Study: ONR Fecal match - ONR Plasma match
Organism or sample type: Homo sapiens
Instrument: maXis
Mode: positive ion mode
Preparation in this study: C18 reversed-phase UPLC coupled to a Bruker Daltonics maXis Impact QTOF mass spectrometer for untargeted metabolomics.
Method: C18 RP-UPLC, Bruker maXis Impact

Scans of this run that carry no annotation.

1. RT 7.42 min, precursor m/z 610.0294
#MZ	I (%)
610.0259	100
608.3572	9
608.0189	8
607.3842	10
607.3442	10
606.4260	5
566.0015	7
365.1401	6
317.2084	4
177.1154	4

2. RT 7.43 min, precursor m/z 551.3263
#MZ	I (%)
551.3256	100
549.6533	5
549.3327	15
548.3657	6
407.2074	4
227.1287	3
209.0789	4
193.1245	6
192.1404	3
89.0595	3

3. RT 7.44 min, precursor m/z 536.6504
#MZ	I (%)
536.6501	100
534.9770	11
534.6429	10
534.3531	7
534.3170	5
533.3488	5
533.3118	4
133.0868	6
121.0657	6
89.0605	4

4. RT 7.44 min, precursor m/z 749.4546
#MZ	I (%)
749.4523	100
747.4366	2
746.4433	1
625.3202	1
291.2347	1
247.2085	2
227.1283	1
177.1140	1
133.0874	3
89.0608	2

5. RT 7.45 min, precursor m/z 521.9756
#MZ	I (%)
521.9750	100
520.3046	16
519.9654	14
519.3345	18
451.2324	6
407.2063	4
287.1486	3
193.1231	5
133.0850	4
121.0659	7

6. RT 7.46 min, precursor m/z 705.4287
#MZ	I (%)
705.4271	100
703.4413	1
703.4081	1
702.9213	1
702.4165	1
365.1391	2
247.2077	1
177.1141	1
133.0868	2
89.0614	1

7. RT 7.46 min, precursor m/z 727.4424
#MZ	I (%)
727.4406	100
725.4279	2
724.4981	3
724.4387	2
723.4888	1
247.2086	2
227.1308	2
177.1135	2
133.0868	3
89.0606	2

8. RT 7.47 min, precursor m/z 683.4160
#MZ	I (%)
683.4138	100
681.4178	1
680.4680	3
680.4058	1
291.2363	1
247.2091	1
177.1130	1
133.0862	2
121.0659	1
89.0611	1

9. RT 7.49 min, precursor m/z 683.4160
#MZ	I (%)
683.4147	100
681.4283	2
680.4716	3
680.4086	1
291.2350	1
247.2071	1
227.2029	1
177.1147	1
133.0875	2
89.0613	1

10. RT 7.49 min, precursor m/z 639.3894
#MZ	I (%)
639.3878	100
637.4333	1
637.3704	2
636.4445	4
636.3740	2
291.2354	1
247.2073	1
133.0871	2
121.0658	1
89.0598	1

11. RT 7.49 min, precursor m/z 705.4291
#MZ	I (%)
705.4278	100
703.4114	3
702.4278	1
365.1389	1
291.2353	2
247.2098	1
177.1145	1
133.0882	2
121.0668	1
89.0615	1

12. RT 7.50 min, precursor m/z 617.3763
#MZ	I (%)
617.3745	100
615.3777	2
614.3647	2
558.0233	4
540.0112	11
477.9948	4
475.9966	2
455.9931	2
413.9824	2
133.0880	2

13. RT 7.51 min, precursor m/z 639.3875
#MZ	I (%)
639.3865	100
637.4398	1
637.3633	4
636.4395	2
636.3729	2
267.1238	1
247.2099	1
227.2027	2
133.0870	1
89.0605	1

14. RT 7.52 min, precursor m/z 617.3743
#MZ	I (%)
617.3738	100
615.3729	2
558.0201	5
540.0101	14
477.9940	5
475.9956	3
455.9902	3
415.9747	2
393.9752	3
227.1298	2

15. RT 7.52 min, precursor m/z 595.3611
#MZ	I (%)
595.3596	100
593.3627	4
592.4133	3
592.3490	2
247.2091	1
227.2034	2
177.1124	1
165.0918	1
133.0881	1
89.0597	1

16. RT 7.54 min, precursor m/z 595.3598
#MZ	I (%)
595.3599	100
593.3630	5
592.8568	1
592.4097	2
592.3529	2
427.2062	1
319.2280	2
227.2034	2
165.0914	1
121.0645	1

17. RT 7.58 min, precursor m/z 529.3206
#MZ	I (%)
529.3201	100
527.3326	12
526.6516	7
387.2386	6
371.2481	7
227.1296	11
201.1489	9
171.1021	12
127.1121	8
125.0964	9

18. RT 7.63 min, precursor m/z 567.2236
#MZ	I (%)
567.2230	100
565.3677	27
565.3369	27
564.3637	21
563.8666	14
446.1841	4
445.1866	13
348.1156	6
347.1115	31
227.1300	6

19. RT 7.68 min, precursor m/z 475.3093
#MZ	I (%)
475.3078	73
473.3470	100
473.2972	6
472.8079	3
472.3032	4
429.3180	2
427.3299	2
333.1888	2
165.0899	6
149.1322	2

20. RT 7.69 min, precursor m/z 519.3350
#MZ	I (%)
519.3351	100
517.3742	71
517.3154	17
516.3168	4
481.3460	4
246.1397	3
245.1409	3
227.1296	8
223.1342	3
171.1033	4

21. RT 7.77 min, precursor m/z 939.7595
#MZ	I (%)
641.4963	10
640.4935	39
639.4907	100
637.4734	3
375.2429	16
358.2372	7
357.2342	34
345.2405	18
341.2094	8
339.2240	14

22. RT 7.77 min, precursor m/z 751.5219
#MZ	I (%)
751.5222	100
749.4451	4
748.4344	1
453.3032	1
449.2881	1
227.1321	1
171.1030	1

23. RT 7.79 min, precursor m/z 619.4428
#MZ	I (%)
619.4429	100
558.0208	7
540.0095	25
477.9919	9
475.9953	5
455.9908	3
415.9755	3
413.9787	3
393.9734	5
331.9550	3

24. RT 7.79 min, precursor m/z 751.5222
#MZ	I (%)
751.5212	100
749.4502	4
748.5174	1
748.4283	1

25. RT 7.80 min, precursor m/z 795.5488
#MZ	I (%)
795.5483	100
793.4736	2
792.4593	1
465.3213	1

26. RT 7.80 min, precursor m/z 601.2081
#MZ	I (%)
601.2080	100
480.1748	5
479.1706	16
382.1019	4
381.0973	24
283.2648	3
265.2542	5
247.2439	3
234.0846	3
233.0801	26

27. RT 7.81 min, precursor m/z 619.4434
#MZ	I (%)
619.4428	100
558.0213	5
540.0091	18
477.9916	6
475.9969	4
455.9888	3
415.9751	2
413.9792	2
393.9725	4
331.9568	2

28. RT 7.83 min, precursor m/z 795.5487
#MZ	I (%)
795.5491	100
793.4641	2
792.4632	2

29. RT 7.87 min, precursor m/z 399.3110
#MZ	I (%)
399.3107	100
397.2957	1
312.3036	1
311.2942	1
310.2831	2
309.2811	12
115.9630	1
109.1015	1

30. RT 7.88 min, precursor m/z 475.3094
#MZ	I (%)
475.3079	45
473.3477	100

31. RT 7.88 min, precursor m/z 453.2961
#MZ	I (%)
453.2950	100
451.2999	7
450.7974	4
450.2901	10
365.2450	3
231.1370	2
193.1247	3
133.0880	2
123.0818	3
95.0862	4

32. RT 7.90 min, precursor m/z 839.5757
#MZ	I (%)
839.5737	100
837.5349	2
837.5034	2
836.4893	1
836.4278	1
227.1256	1
197.0857	1
89.0599	1

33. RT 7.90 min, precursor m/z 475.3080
#MZ	I (%)
475.3081	24
473.3480	100

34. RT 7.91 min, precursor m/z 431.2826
#MZ	I (%)
431.2805	12
429.3215	100

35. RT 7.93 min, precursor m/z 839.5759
#MZ	I (%)
839.5745	100
837.4976	2
836.5577	1
836.5029	1
836.4661	1
541.3045	1
539.3417	1
465.3309	1
227.1264	1
171.1062	1

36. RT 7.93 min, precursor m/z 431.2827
#MZ	I (%)
431.2821	15
429.3215	100

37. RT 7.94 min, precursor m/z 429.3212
#MZ	I (%)
429.3203	100
427.3081	2
427.2150	1
343.2220	1
339.2311	1
311.2964	2
211.0951	1
165.0917	1
139.0079	1
135.1167	1

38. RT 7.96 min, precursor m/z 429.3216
#MZ	I (%)
429.3198	100
427.3028	3
355.2170	4
311.2989	5
255.1213	3
151.0768	4
131.0851	3
121.1001	3
109.0999	3
95.0858	4

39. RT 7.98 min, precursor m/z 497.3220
#MZ	I (%)
497.3218	100
495.3426	15
494.3525	24
445.1995	27
427.1900	12
401.2107	9
399.1943	8
371.1246	17
215.0470	9
95.0851	7

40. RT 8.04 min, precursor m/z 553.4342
#MZ	I (%)
551.6283	36
551.3433	100
550.6310	54
550.3760	17
550.3421	13
313.2764	8
177.1133	8
145.0871	12
133.0875	21
89.0594	11

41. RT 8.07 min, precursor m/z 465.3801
#MZ	I (%)
463.3054	100
462.2915	12
219.1385	5
180.9922	28
171.1039	4
163.1099	5
162.9794	11
151.0744	4
133.0871	13
85.1020	4

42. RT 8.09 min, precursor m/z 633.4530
#MZ	I (%)
633.4536	100
631.4172	10
630.3865	5
491.2955	2
335.1846	2
317.1776	3
209.1167	2
149.0983	2
123.0425	2
99.0822	2

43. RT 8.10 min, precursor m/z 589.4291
#MZ	I (%)
589.4296	100
587.5477	2
587.3970	8
587.3575	7
586.3561	2
558.0165	2
547.3465	2
409.3520	2
211.0979	1
171.1020	2

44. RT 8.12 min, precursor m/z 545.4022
#MZ	I (%)
545.4032	100
543.3798	4
543.3336	8
339.2886	3
335.2209	3
245.1415	4
227.1261	3
189.1143	4
171.1028	3
125.0976	4

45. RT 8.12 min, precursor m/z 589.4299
#MZ	I (%)
589.4301	100
587.5571	3
587.3658	8
586.3799	2
586.3477	2
409.3453	1
331.1868	1
292.1619	1
207.0992	1
147.1188	1

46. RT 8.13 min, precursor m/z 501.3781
#MZ	I (%)
501.3773	100
499.3605	5
499.3063	3
499.1684	2
443.3377	3
317.2102	3
245.1400	1
233.1161	2
125.0942	1
95.0508	1

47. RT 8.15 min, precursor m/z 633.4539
#MZ	I (%)
633.4565	100
631.4205	16
630.4142	4
630.3403	2
335.2182	2
335.1848	3
318.1810	3
317.1784	5
145.0998	2
137.1309	2

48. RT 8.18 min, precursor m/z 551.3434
#MZ	I (%)
551.3414	100
549.3757	92
548.3646	38
503.3286	4
491.3280	6
249.1108	5
239.1272	4
209.1175	5
149.0953	4
89.0602	5

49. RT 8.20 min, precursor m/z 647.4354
#MZ	I (%)
647.4377	100
645.4041	18
644.4284	3
644.3864	4
644.3529	2
333.1662	2
309.1509	2
227.1313	2
193.0848	3
153.0918	3

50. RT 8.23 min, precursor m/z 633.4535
#MZ	I (%)
633.4523	100
631.4191	23
631.2500	4
630.4034	3
630.2444	4
509.2757	3
347.2569	2
318.1799	4
317.1733	17
223.1009	2

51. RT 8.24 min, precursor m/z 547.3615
#MZ	I (%)
547.3630	61
545.4059	100
545.3491	49
510.2871	3
509.2810	16
431.2375	4
375.1750	9
335.2188	4
245.1396	3
125.0934	3

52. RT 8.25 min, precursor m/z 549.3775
#MZ	I (%)
549.3759	100
547.3631	63
546.4052	22
546.3517	14
510.2834	5
509.2828	25
376.1743	4
375.1743	8
319.1089	5
249.1123	3

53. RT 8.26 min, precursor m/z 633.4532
#MZ	I (%)
633.4499	100
631.4198	29
631.3798	20
631.2500	8
630.4091	9
630.2428	9
509.2777	5
333.1706	5
317.1733	17
159.1170	4

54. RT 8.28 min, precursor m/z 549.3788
#MZ	I (%)
549.3777	100
547.3618	44
546.4081	24
546.3475	13
510.2862	8
509.2841	23
431.2332	4
376.1795	4
375.1754	7
249.1134	4

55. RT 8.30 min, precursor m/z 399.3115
#MZ	I (%)
399.3106	72
313.3011	2
312.2990	25
311.2957	100
159.1179	3

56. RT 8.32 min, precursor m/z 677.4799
#MZ	I (%)
677.4830	100
675.4485	19
675.4091	17
674.4418	6
559.3234	2
291.1958	3
229.1440	3
227.1295	4
195.1036	2
123.0807	3

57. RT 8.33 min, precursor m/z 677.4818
#MZ	I (%)
677.4829	100
675.4337	20
674.4343	9
674.3795	3
563.3554	3
347.2145	3
167.1098	3
125.0953	3
121.1012	3
93.0704	2

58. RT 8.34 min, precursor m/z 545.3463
#MZ	I (%)
545.3475	100
543.3290	13
509.2794	7
375.1763	17
319.1089	6
249.1109	5
245.1382	5
227.1315	10
171.1041	5
133.1047	5

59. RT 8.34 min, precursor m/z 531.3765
#MZ	I (%)
531.3776	100
529.3532	39
375.1760	6
321.2418	9
319.2293	7
261.1469	8
233.1152	34
121.1008	6
111.0817	6
109.1017	6

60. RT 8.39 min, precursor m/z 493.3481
#MZ	I (%)
493.3491	94
491.3365	100
490.3257	18
249.1525	8
215.1776	5
211.0944	7
151.1154	6
123.0425	5
109.1003	6
95.0487	9

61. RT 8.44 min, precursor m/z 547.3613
#MZ	I (%)
547.3624	100
545.4041	54
545.3494	44
509.2839	3
431.2720	2
405.2346	3
402.2395	2
401.2341	3
313.2874	3
267.1153	2

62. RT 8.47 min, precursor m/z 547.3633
#MZ	I (%)
547.3622	100
545.4030	35
545.3473	33
545.2892	2
544.3616	2
485.3212	2
401.2355	5
298.3521	3
158.1173	3
123.0810	2

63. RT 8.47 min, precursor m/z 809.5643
#MZ	I (%)
809.5616	100
807.4974	12
806.5396	4
806.4802	4
805.5410	4
465.3357	3
353.2686	3
291.1980	3
227.1278	4
139.0764	3

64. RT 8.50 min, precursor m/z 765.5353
#MZ	I (%)
765.5370	100
763.4725	11
762.5216	3
762.4610	5
663.4208	2
505.3342	2
437.3253	3

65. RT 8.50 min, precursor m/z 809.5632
#MZ	I (%)
809.5602	100
807.4853	16
806.5165	8
791.4855	4
353.2720	6
227.1307	3

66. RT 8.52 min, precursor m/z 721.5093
#MZ	I (%)
721.5096	100
719.4471	14
718.5335	2
718.4495	5
661.4066	1
423.1984	1
394.2905	1
227.1311	2
183.1009	2
147.1181	1

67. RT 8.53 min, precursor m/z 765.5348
#MZ	I (%)
765.5335	100
763.4777	15
762.4848	10
505.3408	4
437.3341	4
433.2961	4
271.1654	4
253.1408	4
223.1324	4
99.0806	4

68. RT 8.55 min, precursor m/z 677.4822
#MZ	I (%)
677.4836	100
675.4349	10
674.4197	3
491.3307	1
479.2278	1
307.2638	2
305.1754	2
227.1292	1
163.0715	2
125.0970	1

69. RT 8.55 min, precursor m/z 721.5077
#MZ	I (%)
721.5095	100
719.4413	26
718.4679	6
718.4117	3
701.4598	3
661.4461	3
603.3471	2
125.0947	3

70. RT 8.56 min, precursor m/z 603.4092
#MZ	I (%)
603.4055	100
601.4101	16
601.3701	24
600.4034	3
547.3605	4
545.4041	6
307.1908	5

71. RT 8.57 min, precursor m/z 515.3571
#MZ	I (%)
515.3572	100
513.3599	9
477.3400	2
458.3536	2
457.3536	8
397.2724	2
363.1790	2
343.2255	3
201.1468	2
123.0420	2

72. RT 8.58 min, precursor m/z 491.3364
#MZ	I (%)
491.3372	100
489.3558	10
489.3178	25
373.2669	5
333.2029	6
317.1673	6
308.1051	5
211.0958	7
193.1234	6
127.1100	6

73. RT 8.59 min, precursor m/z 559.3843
#MZ	I (%)
559.3822	100
557.3900	8
557.3463	10
501.3791	10
319.2245	6
313.2679	4
261.1429	9
247.1676	7
191.1817	8
133.1015	4

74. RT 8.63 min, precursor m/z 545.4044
#MZ	I (%)
545.4042	100
543.3292	4
431.2798	1
401.2278	2
345.2022	1
337.1970	1
249.1492	1
233.1175	2
149.0993	1

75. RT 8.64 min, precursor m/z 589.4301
#MZ	I (%)
589.4293	100
587.5516	33
587.4857	4
587.3886	24
477.3321	3
411.3678	7
325.2195	3
318.1790	6
317.1763	22
291.1930	3

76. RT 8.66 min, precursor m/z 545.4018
#MZ	I (%)
545.4043	100
543.3724	9
543.3421	7
447.3263	3
313.2727	3
311.2918	3
249.1156	2
233.1164	5
159.1178	3
121.1011	3

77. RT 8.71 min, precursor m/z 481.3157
#MZ	I (%)
481.3149	100
479.3340	22
479.2498	5
281.1701	12
197.0805	5
177.0900	5
125.0966	5
123.0444	5

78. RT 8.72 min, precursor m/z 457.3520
#MZ	I (%)
457.3514	100
455.3189	5
441.3307	4
343.2310	4
251.1289	5
145.1042	4
133.1024	4
109.1030	7

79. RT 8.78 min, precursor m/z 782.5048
#MZ	I (%)
782.5010	100
780.5043	14
780.4349	5
779.5256	8
779.4643	7
399.7793	4
355.2615	9
283.2655	17
169.0866	3

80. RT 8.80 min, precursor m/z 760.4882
#MZ	I (%)
760.4899	100
758.6904	2
758.4946	7
757.4406	7
757.3360	2
487.3215	2
284.2702	4
283.2672	5
184.0666	2
133.0852	2

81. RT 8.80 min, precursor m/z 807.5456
#MZ	I (%)
807.5459	100
805.5580	9
805.5068	11
805.0185	12
804.5200	9
738.9830	5
738.4858	2
335.1928	2

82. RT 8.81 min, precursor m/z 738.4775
#MZ	I (%)
738.4751	100
736.5281	3
736.4657	5
736.3959	1
735.4700	11
601.3035	2
435.1936	1
319.2328	2
283.2672	6
133.0885	2

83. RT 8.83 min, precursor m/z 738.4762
#MZ	I (%)
738.4749	100
736.5214	8
736.4719	6
735.5227	19
735.4690	13
601.3049	2
393.2253	2
283.2659	7
265.1052	2
227.1324	3

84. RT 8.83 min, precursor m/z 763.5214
#MZ	I (%)
763.5196	100
761.9883	5
761.4914	25
761.2466	2
760.9913	31
760.4862	36
694.4587	5
284.2735	1
207.1029	2
124.0851	1

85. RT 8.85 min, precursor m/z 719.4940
#MZ	I (%)
719.4931	100
717.9678	14
717.4659	41
716.9653	62
716.4622	94
401.2282	3

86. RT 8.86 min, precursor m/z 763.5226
#MZ	I (%)
763.5184	100
761.4964	23
760.9934	19
760.4957	16
695.4578	5
694.9518	4
694.4572	10
357.2799	7
123.0413	5

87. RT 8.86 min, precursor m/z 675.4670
#MZ	I (%)
675.4662	79
673.9409	12
673.4373	35
672.9378	72
672.4359	100

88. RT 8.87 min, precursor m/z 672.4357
#MZ	I (%)
672.4361	100
670.4443	1
669.4362	4
377.2328	1
283.2634	4
177.1124	2
171.0985	1
166.0927	1
133.0885	1
89.0613	2

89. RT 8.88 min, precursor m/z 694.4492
#MZ	I (%)
694.4498	100
692.4990	13
691.4982	29
650.4250	1
311.2963	1
303.1427	1
283.2647	3
195.1001	1
133.0886	1
89.0602	2

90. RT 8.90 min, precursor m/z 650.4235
#MZ	I (%)
650.4225	100
648.4795	7
648.4274	3
647.4708	21
647.4130	4
333.1866	1
283.2612	2
281.1343	1
133.0863	1
102.0668	1

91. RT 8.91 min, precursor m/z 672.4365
#MZ	I (%)
672.4360	100
670.8641	1
670.4312	2
669.4268	3
583.4410	1
557.3783	2
359.2203	2
338.2393	1
283.2643	3
133.0868	2

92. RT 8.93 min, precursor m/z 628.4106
#MZ	I (%)
628.4086	100
626.3620	1
625.4000	2
625.0362	2
359.2143	2
333.1672	2
331.1455	1
283.2644	1
133.0873	2
89.0583	1

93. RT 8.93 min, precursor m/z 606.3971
#MZ	I (%)
606.3967	100
604.4484	6
603.4451	19
567.3730	1
305.1719	1
283.2677	1
193.0811	1
140.0710	1
133.0839	1
89.0598	1

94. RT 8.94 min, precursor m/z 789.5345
#MZ	I (%)
789.5356	100
787.4992	8
786.4965	2
435.3107	1
251.1333	2
137.0577	2

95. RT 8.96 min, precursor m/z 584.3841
#MZ	I (%)
584.3839	100
582.3652	1
581.4222	2
581.3679	1
581.3342	1
558.0160	1
317.1743	1
295.1557	1
283.2626	1
89.0584	1

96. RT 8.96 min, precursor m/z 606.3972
#MZ	I (%)
606.3973	100
604.4465	8
604.3963	2
603.4455	20
359.2235	2
307.1914	1
283.2599	2
149.0968	1
133.0869	2
89.0604	2

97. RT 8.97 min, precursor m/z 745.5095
#MZ	I (%)
745.5089	100
743.4830	5
743.4250	1
742.4947	1
742.4233	1
445.2641	1
443.2403	1
417.2179	1
245.1543	1
193.0834	1

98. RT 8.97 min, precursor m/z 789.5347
#MZ	I (%)
789.5331	100
787.5139	7
786.5433	3
786.5018	3
141.0869	2

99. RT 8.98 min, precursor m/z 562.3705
#MZ	I (%)
562.3701	100
560.4200	8
559.4189	20
359.2217	1
327.3368	2
310.3122	7
282.2827	6
261.1460	4
233.1156	2
133.0878	3

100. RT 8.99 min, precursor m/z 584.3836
#MZ	I (%)
584.3828	100
582.3942	1
581.3817	3
558.0161	1
487.3037	1
289.1390	1
283.2599	1
261.1488	2
188.1081	1
89.0590	1
